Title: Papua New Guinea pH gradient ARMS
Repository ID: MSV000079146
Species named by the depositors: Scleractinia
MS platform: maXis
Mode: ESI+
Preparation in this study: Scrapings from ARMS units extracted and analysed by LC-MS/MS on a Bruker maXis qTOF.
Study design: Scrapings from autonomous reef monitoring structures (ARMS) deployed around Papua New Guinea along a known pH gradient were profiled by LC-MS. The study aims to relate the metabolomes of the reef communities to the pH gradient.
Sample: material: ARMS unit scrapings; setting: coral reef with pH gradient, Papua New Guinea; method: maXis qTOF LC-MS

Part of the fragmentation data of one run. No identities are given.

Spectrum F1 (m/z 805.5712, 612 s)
++++ >70%: 226.9482,430.9135,583.4142,605.3989
+++ 30-70%: 175.1433,199.1605,242.9253,362.9420,363.2702,369.2041,430.2743,498.8987,566.9415
++ 10-30%: 199.1100,212.1521,310.2274,353.2614,445.3085

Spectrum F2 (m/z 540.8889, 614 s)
++++ >70%: 200.9495
++ 10-30%: 132.9842,148.0222,158.9673,189.8191,226.9504,227.1112,238.9497,243.9471,267.0721,271.1138,337.9380,361.3310,367.2415,471.3241,499.2577,538.5151,538.5774

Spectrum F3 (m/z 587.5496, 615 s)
++++ >70%: 587.5503
++ 10-30%: 158.9638,226.9484
+ <10%: 136.1124,197.9692,200.9502,265.9582,270.9702,315.1376,315.2150,339.2827,363.9240,414.0990,419.1647,459.4070,545.4427,585.1415,585.5146

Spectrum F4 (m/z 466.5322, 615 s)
++++ >70%: 466.5338
+ <10%: 123.1156,126.8981,129.9867,135.0163,158.9599,161.1337,169.0474,197.9860,226.9453,239.2302,252.1344,278.2122,289.1427,335.1893,345.9207,355.0902,420.3145

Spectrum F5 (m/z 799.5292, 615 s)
++++ >70%: 799.5276
+++ 30-70%: 226.9492
++ 10-30%: 150.1243,217.1062,218.9121,232.9280,253.1499,267.9711,291.1870,294.9373,336.9281,362.9188,363.1347,409.2212,430.9112,546.3216,576.7422,594.4796

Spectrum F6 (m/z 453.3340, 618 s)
++++ >70%: 187.0367
++ 10-30%: 188.0402,385.1721
+ <10%: 151.1284,205.0434,250.9448,259.1319,263.1263,300.1256,364.1182,385.3049,387.1622,396.1943,411.3017,428.2187,450.3328,451.2286,451.3681

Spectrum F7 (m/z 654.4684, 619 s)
++++ >70%: 226.9489,586.4817
+++ 30-70%: 243.9431,587.4847
++ 10-30%: 109.1144,158.9636,159.9591,265.9559,313.0330,339.1959,362.9242,438.3191,443.3501,485.3684,507.3956,588.4884,590.4561,608.4506

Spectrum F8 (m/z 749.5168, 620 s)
++++ >70%: 749.5190
++ 10-30%: 496.2934
+ <10%: 158.9640,200.9488,218.9154,226.9524,227.9526,275.7121,281.9297,299.1335,321.2371,336.9186,343.0438,379.2193,472.8955,472.9344,498.9127,531.3134

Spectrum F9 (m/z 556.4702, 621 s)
++++ >70%: 556.4683
+++ 30-70%: 216.9213
++ 10-30%: 137.0802,158.9658,200.9473,218.9183,226.9485,299.1920,313.1818,336.9557,523.8758
+ <10%: 208.1328,217.9388,263.2522,340.3597,360.2964,423.3359,554.3294

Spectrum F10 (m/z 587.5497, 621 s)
++++ >70%: 587.5503
+++ 30-70%: 226.9527
++ 10-30%: 200.9517,265.9489,291.1331
+ <10%: 145.1026,171.1111,197.9696,237.1267,305.2224,312.1253,323.1984,330.9946,472.9023,484.2281,523.4386,554.8403,584.3843

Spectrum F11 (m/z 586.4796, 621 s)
++++ >70%: 226.9543,586.4767
+++ 30-70%: 134.9980,158.9608,199.9993,239.9700,243.9400,265.9608,336.9082,363.9161
++ 10-30%: 116.0565,200.9546,376.9322,450.3413,480.5564,554.0389,583.4107,584.8922

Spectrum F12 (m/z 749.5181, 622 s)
++++ >70%: 749.5164
++ 10-30%: 199.0800,200.9505,226.9471,352.9041,430.9196,467.1699,479.2311,490.4494,494.5586,495.2939,530.8915,644.6118,683.4717,685.4796,709.3858,711.4156,747.5636

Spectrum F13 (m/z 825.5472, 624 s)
++++ >70%: 825.5576
+++ 30-70%: 226.9510
++ 10-30%: 270.9770,420.8794,430.9138,447.9242,465.3946,472.8972,494.5654,543.3305,560.8566,608.8837,822.5740
+ <10%: 159.9059,244.9280,352.8851,413.9051,557.4166

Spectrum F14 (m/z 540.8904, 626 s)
++++ >70%: 200.9521
++ 10-30%: 135.0022,136.0033,142.9385,158.9598,226.9497,243.9391,252.8776,263.1194,265.9571,336.9255,369.1784,441.1388,476.4026,481.3369,523.1692,538.5869,539.3201

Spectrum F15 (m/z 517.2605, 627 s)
++++ >70%: 517.2583
+ <10%: 107.9668,133.0961,158.9590,226.9515,429.3118,449.2321,450.3845,487.2444,487.2736,488.2184,489.2207,489.2746,502.2308,503.2350,515.2460,515.4726,515.5347

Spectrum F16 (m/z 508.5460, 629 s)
++++ >70%: 508.5438
+ <10%: 151.1502,175.9502,197.9775,223.1281,226.9475,230.9290,236.9821,237.0128,256.2688,264.2665,312.1380,316.2654,322.3467,336.9112,371.1617,493.5483,506.5654

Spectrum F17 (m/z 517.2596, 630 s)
++++ >70%: 517.2668
++ 10-30%: 200.9567,226.9500
+ <10%: 129.9875,158.9652,159.9670,174.9364,177.0512,200.0704,231.1406,243.9431,264.9317,315.2134,321.1348,449.3510,487.2488,503.2537,515.2407

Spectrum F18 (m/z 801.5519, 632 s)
++++ >70%: 801.5554
+++ 30-70%: 226.9481
++ 10-30%: 221.1370,228.9499,239.1738,243.9434,284.0137,293.1520,336.9208,339.2812,342.8832,362.9257,422.9158,430.9122,473.2563,605.3967,676.9014,799.6094

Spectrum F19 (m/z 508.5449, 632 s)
++++ >70%: 508.5436
++ 10-30%: 116.0518,158.9652,226.9521,254.2963,256.2656,284.2961,467.3951,480.4008
+ <10%: 243.9527,254.1694,265.9522,273.1816,363.1597,371.1569,378.9225,469.3634,476.8827

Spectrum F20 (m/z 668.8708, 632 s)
++++ >70%: 226.9496
+++ 30-70%: 294.9311,430.9093,600.5168,601.5153
++ 10-30%: 155.0798,158.9677,227.9469,298.9046,304.0569,333.0960,336.9282,362.9223,396.0969,597.8980,599.4026,600.4635,609.8215

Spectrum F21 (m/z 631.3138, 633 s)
++++ >70%: 194.1245,226.9495
+++ 30-70%: 225.0905,240.1117,631.3104
++ 10-30%: 158.9625,179.1026,195.1276,226.0900,243.0985,284.1030,285.1073,396.2243,519.1815
+ <10%: 135.1145,241.1172,362.9216,367.1908

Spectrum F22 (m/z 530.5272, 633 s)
++++ >70%: 530.5239
+++ 30-70%: 158.9640,226.9493
++ 10-30%: 123.1126,140.0354,150.1259,163.1524,189.0485,200.9426,200.9606,224.9649,362.9277,390.2714,445.3175,465.1938,470.4497,483.3839,528.3818

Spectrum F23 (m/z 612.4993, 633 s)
++++ >70%: 612.4924
++ 10-30%: 122.9536,173.1307,200.9492,226.9483,228.9374,243.9367,274.9767,328.1377,346.2801,349.3286,362.9152,375.2156,502.3375,533.3204,539.2288
+ <10%: 244.9200,302.2856

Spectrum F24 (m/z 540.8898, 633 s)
++++ >70%: 200.9497
+++ 30-70%: 226.9471
++ 10-30%: 105.0728,158.9638,197.9727,201.9559,216.9217,265.9666,281.2863,336.9458,390.1810,402.9302,471.3610,498.3177,506.8170,538.4388,538.6235,539.3351

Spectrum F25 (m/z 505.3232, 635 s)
++++ >70%: 437.3320
+++ 30-70%: 438.3362
+ <10%: 150.1263,174.9375,184.8910,200.9508,263.1250,301.1561,373.1610,391.1538,437.5374,439.3425,441.0538,445.3315,463.0515,503.3611,503.4415,505.3277

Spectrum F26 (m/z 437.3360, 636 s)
++++ >70%: 437.3324
++ 10-30%: 172.0440,173.0703,392.2814
+ <10%: 116.9929,120.0805,136.1100,184.8926,197.0797,207.1286,223.0955,306.2101,321.1508,347.2990,349.1522,418.2808,435.2782,435.3765

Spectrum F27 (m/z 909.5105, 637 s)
++++ >70%: 430.9178
+++ 30-70%: 158.9666,226.9508,362.9245,498.9051,566.8942
++ 10-30%: 227.0106,294.9426,310.9030,432.9208,494.5740,499.9035,573.3115,574.3229,702.8483,702.8821,909.5026,909.5206

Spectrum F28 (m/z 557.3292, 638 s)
++++ >70%: 209.1133
+++ 30-70%: 210.1202,557.3375
++ 10-30%: 150.1274,158.9635,180.1119,216.9251,227.1279,243.9393,257.1469,293.2045,294.2118,322.2464,337.2343,445.2071,452.8038,501.4599,555.5575

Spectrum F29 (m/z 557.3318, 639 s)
++++ >70%: 209.1134
++ 10-30%: 107.0850,158.9641,181.0863,197.9736,200.9513,210.1167,211.1280,216.9241,223.1181,226.9523,227.9570,228.1253,282.2858,339.2312,352.2037,445.2115,501.4885

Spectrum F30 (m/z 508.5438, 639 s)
++++ >70%: 508.5461
++ 10-30%: 90.9793,187.0888,207.1017,223.0973,226.9502,230.9294,233.1121,237.1526,254.2740,258.2661,293.1385,404.3233,438.3504,506.5374,506.5787
+ <10%: 259.9127,437.3299
